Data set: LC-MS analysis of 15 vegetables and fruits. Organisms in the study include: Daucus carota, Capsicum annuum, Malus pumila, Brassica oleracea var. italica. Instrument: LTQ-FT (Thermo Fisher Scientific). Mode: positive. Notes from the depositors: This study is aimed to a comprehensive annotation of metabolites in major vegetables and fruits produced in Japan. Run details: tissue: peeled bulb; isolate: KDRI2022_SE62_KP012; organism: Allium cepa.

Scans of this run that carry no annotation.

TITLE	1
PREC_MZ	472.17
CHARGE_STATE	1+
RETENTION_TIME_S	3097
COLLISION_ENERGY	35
#Ion m/z	intensity
162.01	0.07
162.89	0.02
208.06	0.18
209.12	0.19
229.84	0.03
231.03	0.03
248.96	0.02
265.16	0.09
266.07	0.13
331.86	0.02
369.15	0.03
370.25	0.09
397.04	0.21
398.14	1.00
455.10	0.11

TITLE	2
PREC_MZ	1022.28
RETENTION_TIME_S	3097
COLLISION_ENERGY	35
#Ion m/z	intensity
343.06	0.03
431.05	0.04
613.12	0.10
615.76	0.02
646.18	0.04
654.49	0.16
658.08	0.05
665.89	0.07
675.75	0.06
678.29	0.30
681.72	0.07
759.02	0.16
770.06	0.21
778.00	0.26
781.32	0.21
789.96	0.23
835.18	0.08
850.22	0.10
869.89	0.11
874.95	0.08
889.95	1.00
891.01	0.04
908.05	0.16
916.48	0.17
994.04	0.19
1003.42	0.04
1012.27	0.26
1022.23	0.27

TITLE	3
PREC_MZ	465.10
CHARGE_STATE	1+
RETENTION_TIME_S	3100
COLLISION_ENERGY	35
#Ion m/z	intensity
303.04	1.00

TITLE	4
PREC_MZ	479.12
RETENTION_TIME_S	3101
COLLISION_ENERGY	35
#Ion m/z	intensity
317.13	1.00
460.50	0.06

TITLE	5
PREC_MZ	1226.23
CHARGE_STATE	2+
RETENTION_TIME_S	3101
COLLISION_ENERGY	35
#Ion m/z	intensity
522.44	0.09
744.41	0.37
872.37	0.29
878.23	0.24
980.16	0.14
1119.16	0.39
1131.31	0.04
1188.93	0.30
1191.11	0.23
1197.50	0.10
1203.95	0.08
1251.52	0.12
1324.84	0.20
1385.64	0.35
1435.01	1.00
1523.05	0.10
1575.11	0.22
1723.83	0.21

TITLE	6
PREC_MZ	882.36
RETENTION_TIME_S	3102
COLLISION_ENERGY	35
#Ion m/z	intensity
638.59	0.25
684.17	0.29
703.61	0.17
720.36	0.25
721.22	0.26
725.45	0.21
727.44	0.21
747.98	0.49
757.02	0.25
774.64	1.00
777.54	0.87
779.97	0.28
784.18	0.77
832.57	0.43
837.53	0.25
851.19	0.59
860.22	0.65
864.28	0.92

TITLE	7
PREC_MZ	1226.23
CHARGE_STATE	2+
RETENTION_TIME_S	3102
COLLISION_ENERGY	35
#Ion m/z	intensity
409.12	0.23
476.36	0.23
923.32	0.30
974.74	0.53
1002.01	0.27
1030.08	0.45
1044.64	0.40
1134.08	0.49
1164.78	0.54
1188.90	0.29
1199.83	1.00
1201.71	0.20
1204.48	0.46
1255.23	0.42
1298.36	0.39
1312.81	0.58
1376.49	0.24
1379.82	0.27
1402.70	0.42
1428.85	0.22
1445.50	0.58
1505.01	0.33
1512.39	0.46
1539.36	0.61
1603.33	0.59
1637.08	0.21
1651.29	0.24
1847.03	0.37

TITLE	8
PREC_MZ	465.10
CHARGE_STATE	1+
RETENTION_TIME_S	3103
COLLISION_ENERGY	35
#Ion m/z	intensity
303.04	1.00

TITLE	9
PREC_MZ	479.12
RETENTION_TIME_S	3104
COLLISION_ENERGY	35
#Ion m/z	intensity
317.16	1.00
461.30	0.02

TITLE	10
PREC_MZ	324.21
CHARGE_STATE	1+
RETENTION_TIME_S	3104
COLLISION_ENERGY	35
#Ion m/z	intensity
212.10	0.04
268.13	1.00

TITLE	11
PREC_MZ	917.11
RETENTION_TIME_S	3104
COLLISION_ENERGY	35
#Ion m/z	intensity
303.13	0.24
394.27	0.20
452.29	0.16
563.20	0.36
646.77	1.00
649.27	0.63
875.85	0.39
899.55	0.26
902.16	0.62

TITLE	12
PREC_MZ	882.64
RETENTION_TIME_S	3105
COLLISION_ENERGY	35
#Ion m/z	intensity
355.37	0.15
376.31	0.09
477.38	0.09
492.53	0.49
542.97	0.32
556.02	0.13
563.29	0.06
571.23	0.10
626.00	0.24
678.48	0.19
702.08	0.15
720.10	0.22
727.27	0.22
728.11	0.31
747.92	0.39
753.56	0.13
787.44	0.07
817.93	0.06
818.72	0.20
829.75	0.09
837.28	0.32
847.67	0.79
863.27	1.00
863.88	0.12
864.64	0.20

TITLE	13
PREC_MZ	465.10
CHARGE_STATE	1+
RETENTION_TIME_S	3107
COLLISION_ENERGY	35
#Ion m/z	intensity
303.04	1.00

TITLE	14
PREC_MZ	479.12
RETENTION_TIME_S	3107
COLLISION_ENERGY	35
#Ion m/z	intensity
317.07	1.00
461.07	0.02

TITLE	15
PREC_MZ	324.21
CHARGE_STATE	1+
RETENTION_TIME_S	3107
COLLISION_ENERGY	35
#Ion m/z	intensity
212.07	0.03
268.15	1.00

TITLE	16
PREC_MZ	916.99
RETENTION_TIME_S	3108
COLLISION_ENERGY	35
#Ion m/z	intensity
408.88	1.00
430.65	0.28
734.64	0.48
736.65	0.66
755.04	0.14
856.46	0.24
868.90	0.25
872.61	0.45

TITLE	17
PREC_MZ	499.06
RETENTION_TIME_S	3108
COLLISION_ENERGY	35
#Ion m/z	intensity
144.86	0.04
152.93	0.08
162.84	0.06
176.88	0.03
179.24	0.02
180.94	0.03
186.96	0.04
194.91	0.27
197.03	0.04
214.84	0.36
230.94	0.03
253.20	0.04
284.81	0.23
308.41	0.03
321.51	0.04
335.08	0.03
368.87	0.06
402.98	0.03
409.07	1.00
417.56	0.04
435.39	0.05
437.29	0.02
453.61	0.08
455.29	0.04
463.33	0.07
476.39	0.03
481.08	0.24
499.30	0.06

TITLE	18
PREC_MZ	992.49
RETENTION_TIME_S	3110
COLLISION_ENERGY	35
#Ion m/z	intensity
352.20	0.34
475.85	0.49
491.28	0.54
508.44	0.39
664.50	0.25
678.33	0.62
734.17	0.97
767.43	1.00
846.37	0.34
849.24	0.17
872.93	0.32
960.49	0.49
973.95	0.87
974.95	0.71
992.39	0.40

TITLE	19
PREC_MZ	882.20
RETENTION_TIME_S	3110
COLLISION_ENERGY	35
#Ion m/z	intensity
461.30	0.12
557.62	0.27
619.45	0.17
624.18	0.40
642.56	0.16
652.96	0.14
687.16	0.10
703.30	0.07
719.42	0.41
720.52	0.28
745.42	0.16
797.92	0.14
807.49	0.30
820.35	0.24
825.29	0.10
852.25	0.38
859.03	0.15
863.97	1.00

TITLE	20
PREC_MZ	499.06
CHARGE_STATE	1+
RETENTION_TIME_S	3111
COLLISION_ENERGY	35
#Ion m/z	intensity
144.94	0.09
152.69	0.06
160.97	0.02
163.00	0.08
182.83	0.05
192.97	0.05
195.01	0.22
197.03	0.09
208.67	0.02
214.98	0.31
261.33	0.02
284.94	0.18
294.91	0.03
305.09	0.03
349.37	0.02
350.93	0.02
366.93	0.03
368.99	0.05
374.60	0.05
388.44	0.05
409.06	1.00
411.16	0.05
458.31	0.03
462.47	0.04
466.32	0.03
472.79	0.15
481.09	0.16
491.13	0.03

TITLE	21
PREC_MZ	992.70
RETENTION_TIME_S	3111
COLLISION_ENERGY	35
#Ion m/z	intensity
451.49	0.17
485.04	0.49
658.58	0.11
676.06	0.30
812.06	0.20
862.27	0.76
914.53	0.50
949.11	1.00
974.43	0.33
975.33	0.47

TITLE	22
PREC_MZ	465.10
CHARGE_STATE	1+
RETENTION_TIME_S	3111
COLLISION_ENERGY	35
#Ion m/z	intensity
303.02	0.42
304.13	1.00

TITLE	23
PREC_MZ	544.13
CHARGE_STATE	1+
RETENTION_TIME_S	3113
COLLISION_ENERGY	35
#Ion m/z	intensity
348.10	0.19
415.01	0.04
498.94	0.29
526.00	1.00

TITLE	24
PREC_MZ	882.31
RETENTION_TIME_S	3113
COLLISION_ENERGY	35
#Ion m/z	intensity
418.15	0.46
602.80	0.15
609.79	0.26
690.49	0.25
720.29	1.00
792.37	0.66
822.79	0.36
863.46	0.42
864.50	0.57

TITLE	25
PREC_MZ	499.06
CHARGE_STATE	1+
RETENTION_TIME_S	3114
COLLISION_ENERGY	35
#Ion m/z	intensity
144.85	0.17
153.04	0.06
154.95	0.05
176.85	0.05
179.12	0.03
194.85	0.26
197.04	0.05
215.03	0.35
254.98	0.06
260.88	0.02
284.94	0.24
304.94	0.03
362.19	0.03
368.97	0.06
394.17	0.03
408.99	1.00
435.11	0.03
445.04	0.04
454.19	0.02
469.13	0.03
478.93	0.04
480.77	0.08

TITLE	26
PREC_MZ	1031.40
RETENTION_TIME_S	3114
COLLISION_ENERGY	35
#Ion m/z	intensity
832.07	0.42
923.54	1.00
1001.98	1.00

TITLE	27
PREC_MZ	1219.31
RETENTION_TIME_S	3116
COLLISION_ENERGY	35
#Ion m/z	intensity
478.49	0.25
547.11	0.15
579.47	0.71
720.31	0.20
794.25	0.06
837.22	0.22
858.36	0.22
876.12	0.07
906.01	0.14
946.14	0.41
988.83	0.28
996.68	0.25
999.42	0.13
1015.74	0.19
1045.10	0.78
1087.96	0.54
1101.33	0.56
1102.28	0.36
1139.87	0.54
1155.22	0.09
1171.12	0.49
1172.52	0.53
1174.44	0.29
1184.80	0.08
1189.60	0.26
1193.19	1.00
1200.64	0.14
1201.76	0.11

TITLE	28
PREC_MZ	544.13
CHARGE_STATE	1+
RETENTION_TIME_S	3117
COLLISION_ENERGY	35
#Ion m/z	intensity
348.17	0.23
415.01	0.09
470.03	0.02
498.96	0.47
525.92	1.00

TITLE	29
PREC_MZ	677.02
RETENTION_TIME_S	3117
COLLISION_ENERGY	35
#Ion m/z	intensity
286.95	0.64
381.64	0.13
392.42	0.24
453.36	0.49
477.33	0.10
497.07	0.16
513.15	0.17
521.16	0.23
545.32	0.32
547.97	0.33
550.77	0.12
563.09	0.64
571.15	0.25
585.81	0.39
608.94	0.21
612.71	0.16
617.41	0.16
621.84	0.12
625.25	0.74
630.36	0.23
633.07	0.26
636.01	0.16
642.86	0.52
648.32	0.21
651.02	1.00
658.14	0.88
659.00	0.32
659.77	0.31

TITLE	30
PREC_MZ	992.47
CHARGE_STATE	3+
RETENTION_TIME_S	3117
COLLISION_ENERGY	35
#Ion m/z	intensity
526.72	0.14
580.43	0.33
877.67	0.48
931.75	0.42
932.42	0.53
937.07	0.32
974.18	0.13
1010.98	1.00
1458.22	0.20

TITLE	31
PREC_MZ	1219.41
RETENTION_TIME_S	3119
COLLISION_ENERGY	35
#Ion m/z	intensity
353.39	0.32
431.51	0.16
509.92	0.15
530.22	0.06
565.36	0.21
590.64	0.06
609.13	0.42
651.38	0.19
797.56	0.12
862.32	0.05
876.20	0.09
885.00	0.15
919.45	0.07
946.06	0.24
957.30	0.08
988.64	1.00
991.67	0.10
1030.82	0.21
1045.39	0.12
1048.38	0.06
1101.59	0.16
1110.42	0.32
1129.44	0.12
1171.45	0.35
1183.72	0.26
1184.73	0.21
1193.68	0.43
1194.50	0.15

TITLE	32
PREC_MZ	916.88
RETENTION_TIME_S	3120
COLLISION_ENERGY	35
#Ion m/z	intensity
308.94	0.20
367.49	0.14
370.00	0.58
570.14	0.14
578.22	0.28
581.40	0.28
616.38	0.14
636.05	0.39
754.29	0.47
784.43	0.15
826.05	0.43
867.17	0.79
871.64	0.51
895.54	1.00
902.08	0.82

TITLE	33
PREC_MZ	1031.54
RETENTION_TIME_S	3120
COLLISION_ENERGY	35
#Ion m/z	intensity
439.51	1.00
680.37	0.70
747.97	0.32
831.62	0.24
864.48	0.22
870.87	0.27
920.57	0.71
957.26	0.25
969.85	0.22
997.31	0.58
1012.74	0.20

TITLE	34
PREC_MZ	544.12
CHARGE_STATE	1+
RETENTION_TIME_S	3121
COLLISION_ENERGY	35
#Ion m/z	intensity
219.27	0.02
348.04	0.26
380.91	0.03
413.88	0.03
415.05	0.06
434.07	0.03
454.06	0.02
473.08	0.03
491.31	0.02
495.56	0.02
499.04	0.73
525.91	1.00

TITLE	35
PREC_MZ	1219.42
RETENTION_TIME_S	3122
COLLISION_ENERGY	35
#Ion m/z	intensity
607.07	0.16
608.61	0.16
779.09	0.22
787.43	0.14
846.51	0.46
862.60	0.15
879.28	0.19
978.73	0.29
983.42	0.37
988.74	0.58
989.72	0.43
1019.56	0.28
1044.55	0.42
1101.88	0.35
1110.35	0.30
1117.04	0.55
1132.70	0.79
1137.81	0.24
1154.96	0.22
1159.20	0.30
1164.76	0.16
1167.97	0.17
1170.69	0.14
1177.26	0.31
1188.32	0.19
1193.16	0.84
1193.81	0.58
1198.30	1.00

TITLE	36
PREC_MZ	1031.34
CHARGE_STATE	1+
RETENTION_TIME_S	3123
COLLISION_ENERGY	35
#Ion m/z	intensity
523.30	0.43
566.54	0.38
657.28	0.18
748.27	0.41
748.98	0.20
762.53	0.21
895.40	0.84
941.51	0.59
994.83	1.00
1008.60	0.60

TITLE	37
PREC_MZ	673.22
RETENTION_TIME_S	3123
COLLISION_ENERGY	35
#Ion m/z	intensity
219.93	0.36
228.96	0.36
285.04	0.19
355.35	0.15
366.27	0.41
393.33	0.21
468.73	0.43
494.96	0.13
511.08	1.00
520.25	0.25
528.45	0.46
530.88	0.25
540.18	0.43
551.99	0.14
604.21	0.29
609.41	0.19
610.20	0.51
637.02	0.11
653.20	0.20
654.59	0.21
655.31	0.18

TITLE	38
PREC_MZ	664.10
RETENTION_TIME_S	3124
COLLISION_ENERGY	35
#Ion m/z	intensity
645.99	1.00

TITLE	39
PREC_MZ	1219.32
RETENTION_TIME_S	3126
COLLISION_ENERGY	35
#Ion m/z	intensity
762.36	0.52
766.31	0.20
940.35	0.10
945.93	0.20
974.25	0.52
1033.96	0.19
1047.41	0.25
1102.96	1.00
1110.31	0.25
1148.15	0.14
1153.64	0.89
1170.84	0.45
1186.28	0.39
1193.03	0.23
1193.87	0.13

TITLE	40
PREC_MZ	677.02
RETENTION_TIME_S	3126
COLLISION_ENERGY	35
#Ion m/z	intensity
225.58	0.61
230.28	0.16
256.98	0.34
289.22	0.17
325.18	0.14
365.14	0.15
400.95	0.14
421.98	0.17
445.17	0.57
446.11	0.19
452.55	0.22
464.25	0.39
482.94	0.25
487.61	0.20
504.94	1.00
509.60	0.27
510.92	0.12
512.03	0.26
513.86	0.36
547.25	0.40
548.13	0.45
597.99	0.22
611.34	0.31
612.23	0.39
630.90	0.55
657.80	0.56
659.02	0.91
659.73	0.13

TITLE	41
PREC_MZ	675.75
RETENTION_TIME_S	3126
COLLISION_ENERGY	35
#Ion m/z	intensity
292.99	0.14
299.06	0.05
355.20	0.05
371.60	0.19
395.11	0.10
413.40	0.13
497.53	0.14
508.67	0.50
513.07	0.14
514.97	0.05
545.04	0.07
545.85	0.08
546.65	0.22
555.11	0.21
578.82	0.19
580.71	0.20
588.42	0.07
611.58	0.07
625.51	0.08
643.12	0.11
646.43	0.08
653.07	0.27
657.29	1.00

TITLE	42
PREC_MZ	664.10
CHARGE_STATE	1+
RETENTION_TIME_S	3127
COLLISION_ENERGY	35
#Ion m/z	intensity
517.15	0.02
645.97	1.00

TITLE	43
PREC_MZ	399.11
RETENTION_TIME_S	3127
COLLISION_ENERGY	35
#Ion m/z	intensity
121.91	0.03
144.97	0.04
161.94	0.34
170.06	0.06
193.98	0.03
249.09	0.08
251.05	0.32
269.94	0.13
291.04	1.00
323.10	0.08
380.27	0.04
381.24	0.06

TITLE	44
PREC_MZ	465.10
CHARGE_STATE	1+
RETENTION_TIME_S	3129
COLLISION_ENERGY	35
#Ion m/z	intensity
303.04	1.00

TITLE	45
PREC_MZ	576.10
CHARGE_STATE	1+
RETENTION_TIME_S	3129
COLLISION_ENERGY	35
#Ion m/z	intensity
348.22	0.03
429.23	0.02
446.05	0.04
446.93	0.04
557.92	1.00

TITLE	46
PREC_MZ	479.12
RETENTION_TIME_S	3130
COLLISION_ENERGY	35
#Ion m/z	intensity
317.08	1.00
372.16	0.02
460.57	0.02
461.31	0.02

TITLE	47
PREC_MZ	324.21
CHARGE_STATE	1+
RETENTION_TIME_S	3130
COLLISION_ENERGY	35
#Ion m/z	intensity
212.09	0.04
268.12	1.00
306.05	0.02

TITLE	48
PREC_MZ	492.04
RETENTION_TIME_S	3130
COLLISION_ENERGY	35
#Ion m/z	intensity
362.87	0.09
413.08	1.00

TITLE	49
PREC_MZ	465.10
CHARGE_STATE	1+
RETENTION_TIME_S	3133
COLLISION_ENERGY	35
#Ion m/z	intensity
303.03	1.00

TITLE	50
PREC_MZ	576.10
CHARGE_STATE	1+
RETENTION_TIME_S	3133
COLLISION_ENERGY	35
#Ion m/z	intensity
348.11	0.05
446.08	0.02
446.98	0.04
557.99	1.00

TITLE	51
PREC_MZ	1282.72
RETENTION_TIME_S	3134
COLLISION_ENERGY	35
#Ion m/z	intensity
482.27	0.20
579.45	0.36
582.49	0.29
595.69	0.61
609.40	0.19
720.48	0.24
736.09	0.29
791.45	0.21
818.74	0.81
858.71	0.21
877.59	0.47
954.85	0.47
959.41	0.23
963.34	0.38
969.33	0.94
1003.26	0.19
1073.02	1.00
1101.64	0.42
1110.67	0.19
1157.28	0.27
1160.26	0.31
1172.31	0.88
1185.75	0.30
1215.03	0.24
1243.83	0.28
1244.64	0.64
1252.82	0.58
1261.28	0.53
